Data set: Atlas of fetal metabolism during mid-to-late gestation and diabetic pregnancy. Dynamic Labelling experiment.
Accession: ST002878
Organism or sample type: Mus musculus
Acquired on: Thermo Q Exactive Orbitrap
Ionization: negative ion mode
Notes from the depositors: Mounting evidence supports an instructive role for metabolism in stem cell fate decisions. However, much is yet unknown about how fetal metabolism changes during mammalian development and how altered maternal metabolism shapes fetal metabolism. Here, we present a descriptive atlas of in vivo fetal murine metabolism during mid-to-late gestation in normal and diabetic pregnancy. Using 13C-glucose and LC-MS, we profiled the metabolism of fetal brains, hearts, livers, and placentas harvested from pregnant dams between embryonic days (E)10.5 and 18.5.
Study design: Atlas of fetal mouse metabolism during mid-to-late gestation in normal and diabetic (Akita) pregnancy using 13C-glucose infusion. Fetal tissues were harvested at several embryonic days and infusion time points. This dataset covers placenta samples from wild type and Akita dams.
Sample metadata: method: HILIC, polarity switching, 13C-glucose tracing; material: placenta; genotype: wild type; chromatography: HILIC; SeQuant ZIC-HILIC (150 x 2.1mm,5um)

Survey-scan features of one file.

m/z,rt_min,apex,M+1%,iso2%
328.0472,12.57,4.1e4,-,-
483.9843,12.57,4.1e4,-,-
461.9887,12.57,4.1e4,-,-
446.0163,12.57,3.9e4,-,-
159.5262,12.57,3.9e4,-,-
335.9010,12.57,3.9e4,-,-
423.9630,12.57,2.3e4,-,-
492.8640,12.57,2.2e4,-,-
557.9761,12.57,1.9e4,-,-
177.9018,12.57,1.8e4,-,-
380.9044,12.57,1.7e4,-,-
293.9964,12.57,1.7e4,-,-
152.0703,12.57,1.5e4,-,-
313.0032,12.57,1.4e4,-,-
89.0414,12.57,1.4e4,-,-
136.9415,12.57,1.0e4,-,-
588.8517,12.57,9.6e3,-,-
406.9010,12.62,2.2e5,-,-
337.8975,12.62,3.1e4,-,-
260.9172,12.62,2.3e4,-,-
299.0036,12.62,2.2e4,-,-
440.8712,12.62,2.0e4,-,-
338.8947,12.62,1.8e4,-,-
510.8743,12.62,1.8e4,-,-
432.8971,12.62,1.5e4,-,-
183.1014,12.62,1.3e4,-,-
108.0441,12.62,1.2e4,-,-
229.0708,12.62,1.1e4,-,-
274.8798,12.68,3.2e4,-,-
214.9383,12.68,1.4e4,-,-
184.0603,12.68,1.1e4,-,-
209.1008,12.73,1.5e5,-,-
208.9335,12.73,1.3e5,-,-
117.9272,12.73,1.2e5,-,-
286.9112,12.73,7.1e4,-,-
210.9305,12.73,5.6e4,-,-
192.0742,12.73,5.2e4,-,-
249.0935,12.73,4.4e4,-,-
134.8932,12.73,3.6e4,-,-
170.0921,12.73,3.5e4,-,-
288.9081,12.73,3.4e4,-,-
315.0652,12.73,3.1e4,-,-
176.8940,12.73,2.8e4,-,-
118.9255,12.73,2.6e4,-,-
307.0780,12.73,2.3e4,-,-
132.9221,12.73,2.1e4,-,-
225.0751,12.73,1.6e4,-,-
351.8592,12.73,1.3e4,-,-
178.9017,12.73,1.2e4,-,-
352.8559,12.73,9.8e3,-,-
358.8793,12.79,6.1e4,-,-
166.0602,12.79,1.5e4,-,-
137.9392,12.84,2.5e4,-,-
377.1410,12.84,1.5e4,-,-
218.9098,12.84,1.2e4,-,-
103.0387,12.84,1.1e4,-,-
172.9507,12.84,1.1e4,-,-
110.9385,12.84,1.0e4,-,-
216.9273,12.84,1.0e4,-,-
210.9127,12.89,1.3e4,-,-
112.9359,12.95,6.8e4,-,-
310.9012,12.95,5.6e4,-,-
467.1393,12.95,1.8e4,-,-
325.1834,12.95,1.5e4,-,-
470.0073,12.95,1.5e4,-,-
282.8992,12.95,1.2e4,-,-
430.8720,12.95,1.1e4,-,-
300.9023,12.95,1.1e4,-,-
119.0336,12.95,9.2e3,-,-
260.8916,12.95,9.0e3,-,-
194.0811,12.95,8.9e3,-,-
241.0585,12.95,8.7e3,-,-
307.9942,13.01,2.0e4,-,-
412.8614,13.01,1.6e4,-,-
438.8445,13.01,1.1e4,-,-
416.8326,13.01,1.1e4,-,-
392.0304,13.01,1.1e4,-,-
167.9431,13.01,1.0e4,-,-
154.9522,13.01,9.4e3,-,-
99.0075,13.01,9.4e3,-,-
253.0856,13.01,8.6e3,-,-
259.9199,13.06,3.6e4,-,-
277.1835,13.06,2.8e4,-,-
279.9059,13.06,2.8e4,-,-
293.8903,13.06,2.7e4,-,-
254.9063,13.06,1.9e4,-,-
357.8831,13.06,1.7e4,-,-
312.9025,13.06,1.5e4,-,-
359.8793,13.06,1.4e4,-,-
195.9383,13.06,1.3e4,-,-
269.1023,13.06,1.0e4,-,-
275.9345,13.12,2.3e4,-,-
236.9205,13.12,2.2e4,-,-
166.0605,13.12,1.8e4,-,-
236.9095,13.12,1.3e4,-,-
305.2147,13.12,1.2e4,-,-
175.0235,13.12,9.6e3,-,-
103.0023,13.12,9.0e3,-,-
387.9967,13.12,8.8e3,-,-
172.9278,13.18,1.9e4,-,-
311.1679,13.18,1.9e4,-,-
297.1521,13.18,1.1e4,-,-
329.8951,13.18,1.1e4,-,-
347.9865,13.18,1.1e4,-,-
379.8648,13.18,9.2e3,-,-
152.0010,13.18,9.0e3,-,-
139.0057,13.24,1.7e5,-,-
292.8907,13.24,1.4e5,-,-
174.9534,13.24,1.3e5,-,-
206.0457,13.24,1.0e5,-,-
280.9022,13.24,1.0e5,-,-
484.8779,13.24,2.7e4,31,-
79.9555,13.24,2.6e4,-,-
296.8750,13.24,2.5e4,-,-
294.8874,13.24,1.9e4,-,-
281.9018,13.24,1.8e4,-,-
458.8376,13.24,1.5e4,-,-
133.9903,13.24,1.2e4,-,-
396.8348,13.24,1.1e4,-,-
98.9506,13.24,1.0e4,-,-
155.9456,13.30,1.3e5,-,-
254.9808,13.30,4.4e4,-,-
491.9894,13.30,1.1e4,-,-
379.0492,13.30,1.1e4,-,-
418.8460,13.30,1.0e4,-,-
194.9387,13.36,9.6e4,-,-
298.9127,13.36,9.1e4,-,-
220.9352,13.36,8.0e4,-,-
313.9301,13.36,2.4e4,-,-
319.8981,13.36,2.2e4,-,-
355.0967,13.36,1.7e4,-,-
167.0525,13.36,1.3e4,-,-
235.9526,13.36,9.5e3,-,-
284.0234,13.36,9.1e3,-,-
173.9562,13.41,2.0e5,15,-
407.9005,13.41,4.2e4,-,-
310.9135,13.41,2.7e4,-,-
398.8716,13.41,2.4e4,-,-
393.8612,13.41,1.6e4,-,-
374.8521,13.41,1.5e4,-,-
240.8887,13.41,1.5e4,-,-
214.9254,13.41,1.1e4,-,-
278.9278,13.41,9.8e3,-,-
178.9170,13.41,8.6e3,-,-
156.9428,13.47,9.0e4,-,-
156.9537,13.47,5.8e4,-,-
329.9235,13.47,4.0e4,-,-
380.8612,13.47,3.9e4,21,-
234.9318,13.47,2.9e4,-,-
200.9500,13.47,9.8e3,-,-
221.9349,13.47,9.6e3,-,-
382.8498,13.47,9.4e3,-,-
233.9232,13.53,7.9e4,-,-
330.9206,13.53,2.7e4,-,-
299.9124,13.53,1.7e4,-,-
436.8557,13.53,1.2e4,-,-
311.9008,13.53,1.2e4,-,-
507.9616,13.53,9.6e3,-,-
154.9394,13.53,9.5e3,-,-
420.8537,13.59,3.3e4,-,-
250.0358,13.59,1.3e4,-,-
238.8998,13.59,1.2e4,-,-
354.9031,13.59,1.2e4,-,-
100.0390,13.59,1.1e4,-,-
269.1023,13.59,9.1e3,-,-
414.8439,13.65,6.6e4,-,-
215.0461,13.65,5.4e4,-,-
258.9027,13.65,1.9e4,-,-
216.9208,13.65,1.4e4,-,-
172.9488,13.65,1.3e4,-,-
184.9367,13.71,1.3e4,-,-
352.8409,13.71,1.3e4,-,-
498.8304,13.76,1.2e4,-,-
127.0387,13.76,9.9e3,-,-
383.9823,13.76,9.1e3,-,-
250.9468,13.82,1.7e5,-,-
392.8621,13.82,7.0e4,-,-
210.9304,13.82,4.5e4,-,-
288.9082,13.82,3.2e4,-,-
297.9163,13.82,2.6e4,-,-
430.8176,13.82,1.6e4,-,-
268.9006,13.82,1.3e4,-,-
154.9583,13.88,1.3e5,-,-
208.9335,13.88,1.1e5,-,-
286.9112,13.88,6.9e4,-,-
219.9389,13.88,2.3e4,-,-
330.8589,13.88,1.9e4,-,-
370.8511,13.88,1.6e4,-,-
496.8363,13.88,1.4e4,-,-
222.9257,13.88,1.2e4,-,-
209.9330,13.88,1.1e4,-,-
408.8358,13.88,1.1e4,-,-
134.8932,13.88,9.9e3,-,-
177.0908,13.88,9.4e3,-,-
152.0009,13.88,9.0e3,-,-
364.8881,13.88,8.9e3,-,-
332.8955,13.94,2.6e4,-,-
287.9106,14.00,1.0e4,-,-
153.0906,14.00,8.6e3,-,-
320.8946,14.05,8.2e4,-,-
172.9688,14.05,7.3e4,-,-
220.8861,14.05,2.0e4,-,-
246.0562,14.05,1.4e4,-,-
252.9438,14.05,1.3e4,-,-
536.7837,14.05,1.0e4,-,-
417.1786,14.05,1.0e4,-,-
125.8988,14.05,9.7e3,-,-
314.8851,14.11,1.7e5,-,-
232.9358,14.11,6.0e4,-,-
315.8844,14.11,2.7e4,-,-
316.8814,14.11,1.7e4,-,-
337.8665,14.11,1.6e4,-,-
454.8366,14.11,1.4e4,-,-
394.8588,14.11,1.1e4,-,-
322.8840,14.11,1.0e4,-,-
270.8925,14.11,9.8e3,-,-
253.1438,14.11,9.3e3,-,-
154.9526,14.11,8.7e3,-,-
251.9463,14.17,2.0e4,-,-
415.8436,14.17,1.3e4,-,-
452.7997,14.17,1.3e4,-,-
547.9538,14.17,1.1e4,-,-
94.9761,14.23,2.1e4,-,-
166.0458,14.23,1.4e4,-,-
166.0473,14.23,9.7e3,-,-
254.9183,14.29,1.3e5,-,-
436.8260,14.29,4.8e4,-,-
393.9555,14.29,2.1e4,-,-
255.9178,14.29,1.7e4,-,-
321.8944,14.29,1.5e4,-,-
182.9301,14.29,1.4e4,-,-
274.9243,14.29,1.4e4,-,-
187.9331,14.29,1.1e4,-,-
274.8796,14.29,1.1e4,-,-
518.8177,14.29,9.6e3,-,-
160.9682,14.29,9.0e3,-,-
262.9186,14.34,1.3e4,-,-
336.8672,14.40,8.2e4,-,-
476.8182,14.40,2.9e4,-,-
272.0180,14.40,2.3e4,-,-
209.0895,14.40,2.0e4,-,-
327.9842,14.40,1.8e4,-,-
392.8337,14.40,1.6e4,-,-
492.7918,14.40,9.0e3,-,-
376.8592,14.46,8.1e4,15,-
354.8772,14.46,6.3e4,-,-
290.0285,14.46,3.9e4,-,-
321.0105,14.46,2.9e4,-,-
176.9404,14.46,2.8e4,-,-
460.8457,14.46,2.3e4,-,-
520.8093,14.46,1.8e4,-,-
256.9143,14.46,1.5e4,-,-
236.1237,14.46,1.4e4,-,-
437.8252,14.46,1.4e4,-,-
385.8599,14.46,1.3e4,-,-
259.9316,14.46,8.9e3,-,-
204.9121,14.51,1.8e5,-,-
194.9511,14.51,5.4e4,-,-
294.9105,14.51,4.5e4,-,-
360.8869,14.51,4.1e4,-,-
198.9354,14.51,2.3e4,-,-
416.8522,14.51,2.2e4,-,-
542.7906,14.51,1.8e4,-,-
433.9479,14.51,1.4e4,-,-
260.8790,14.51,1.2e4,-,-
386.8460,14.51,1.1e4,-,-
280.8815,14.51,1.1e4,-,-
362.8768,14.51,1.1e4,-,-
255.0390,14.51,1.1e4,-,-
246.8971,14.51,9.3e3,-,-
224.9148,14.57,6.2e4,-,-
264.9076,14.57,3.8e4,-,-
260.9283,14.57,3.4e4,-,-
282.9104,14.57,2.4e4,-,-
94.9766,14.57,2.3e4,-,-
426.8581,14.57,1.9e4,-,-
361.0029,14.57,1.6e4,-,-
498.7986,14.57,1.6e4,-,-
323.8734,14.57,1.5e4,-,-
132.0553,14.57,1.4e4,-,-
326.8506,14.57,1.4e4,-,-
206.9103,14.57,1.4e4,-,-
244.9049,14.63,1.8e5,-,-
312.0104,14.63,1.1e5,7,-
377.9817,14.63,9.0e4,-,-
234.9438,14.63,3.1e4,-,-
276.9004,14.63,2.7e4,-,-
342.8719,14.63,1.8e4,-,-
238.9282,14.63,1.7e4,-,-
442.8322,14.63,1.5e4,-,-
512.8302,14.63,1.3e4,-,-
348.8816,14.63,1.2e4,-,-
290.8876,14.63,1.2e4,-,-
466.8508,14.63,1.0e4,-,-
398.8391,14.63,9.5e3,-,-
482.8237,14.68,3.8e4,-,-
396.8501,14.68,2.3e4,-,-
449.8329,14.68,1.8e4,-,-
363.8660,14.68,1.7e4,-,-
355.8783,14.68,1.7e4,-,-
582.7826,14.68,1.4e4,-,-
246.9031,14.68,1.4e4,-,-
322.8924,14.68,1.3e4,-,-
220.9175,14.68,1.3e4,-,-
149.0594,14.68,1.2e4,-,-
570.7761,14.68,1.1e4,-,-
291.9104,14.68,9.4e3,-,-
417.9742,14.74,7.2e4,-,-
293.8980,14.74,4.0e4,-,-
316.8925,14.74,3.4e4,-,-
343.8694,14.74,2.5e4,-,-
450.8282,14.74,1.9e4,-,-
94.9824,14.74,1.6e4,-,-
426.9741,14.74,1.4e4,-,-
604.7625,14.74,1.3e4,-,-
310.8768,14.80,1.7e5,-,-
523.9379,14.80,4.4e4,-,-
448.8361,14.80,3.3e4,-,-
300.9157,14.80,2.4e4,-,-
120.9950,14.80,2.3e4,-,-
466.9666,14.80,1.4e4,-,-
330.8793,14.80,1.4e4,-,-
610.7677,14.80,1.3e4,-,-
328.8885,14.80,1.3e4,-,-
228.9424,14.80,1.3e4,-,-
432.8143,14.80,1.2e4,-,-
429.8372,14.80,1.2e4,-,-
490.8200,14.80,1.2e4,-,-
146.9860,14.80,1.2e4,-,-
483.9456,14.85,5.3e4,-,-
304.9001,14.85,4.4e4,-,-
474.8464,14.85,4.1e4,-,-
662.7555,14.85,2.4e4,-,-
493.8100,14.85,1.8e4,-,-
338.8840,14.85,1.8e4,-,-
419.8506,14.85,1.7e4,-,-
340.9081,14.85,1.5e4,-,-
513.8056,14.85,1.5e4,-,-
312.8746,14.85,1.4e4,-,-
235.1328,14.85,1.3e4,-,-
216.9333,14.85,1.3e4,-,-
546.7914,14.85,1.1e4,-,-
125.0958,14.85,1.0e4,-,-
178.0531,14.85,9.7e3,-,-
540.8180,14.91,5.5e4,-,-
359.8690,14.91,3.7e4,-,-
382.8640,14.91,3.1e4,-,-
452.8362,14.91,2.8e4,-,-
298.9066,14.91,1.9e4,-,-
381.2019,14.91,1.6e4,-,-
458.8255,14.91,1.6e4,-,-
644.7679,14.91,1.5e4,-,-
435.8430,14.91,1.5e4,-,-
446.8349,14.91,1.4e4,-,-
425.8489,14.91,1.4e4,-,-
366.8870,14.91,1.2e4,-,-
335.8821,14.91,1.2e4,-,-
346.8726,14.91,1.2e4,-,-
535.8008,14.91,1.2e4,-,-
768.7221,14.91,9.8e3,-,-
589.9097,14.96,5.1e4,-,-
370.8714,14.96,4.2e4,-,-
646.7823,14.96,4.0e4,-,-
556.7930,14.96,3.1e4,-,-
472.8320,14.96,2.6e4,-,-
534.8127,14.96,2.4e4,-,-
596.7841,14.96,2.1e4,-,-
428.8519,14.96,2.0e4,-,-
122.0233,14.96,1.5e4,-,-
417.8441,14.96,1.4e4,-,-
330.9989,14.96,9.3e3,-,-
350.8690,15.02,1.7e5,-,-
384.8747,15.02,9.0e4,-,-
434.8537,15.02,7.2e4,-,-
629.9019,15.02,3.9e4,-,-
391.8665,15.02,2.8e4,-,-
292.1912,15.02,2.1e4,-,-
373.8839,15.02,2.1e4,-,-
594.7929,15.02,2.1e4,-,-
485.8222,15.02,1.4e4,-,-
499.8179,15.02,1.4e4,-,-
346.9129,15.02,1.4e4,-,-
514.8223,15.02,1.4e4,-,-
422.8568,15.02,1.4e4,-,-
476.8352,15.02,1.3e4,-,-
366.8427,15.02,1.1e4,-,-
117.0543,15.02,8.6e3,-,-
436.8433,15.07,4.8e4,-,-
331.8928,15.07,3.8e4,-,-
488.8272,15.07,3.8e4,-,-
396.8611,15.07,3.1e4,-,-
406.8798,15.07,2.3e4,-,-
465.8325,15.07,2.2e4,-,-
554.8027,15.07,1.5e4,-,-
381.8718,15.07,1.4e4,-,-
530.8161,15.07,1.4e4,-,-
528.8199,15.07,1.3e4,-,-
441.8458,15.07,1.2e4,-,-
522.8037,15.13,7.5e4,-,-
562.7968,15.13,5.6e4,-,-
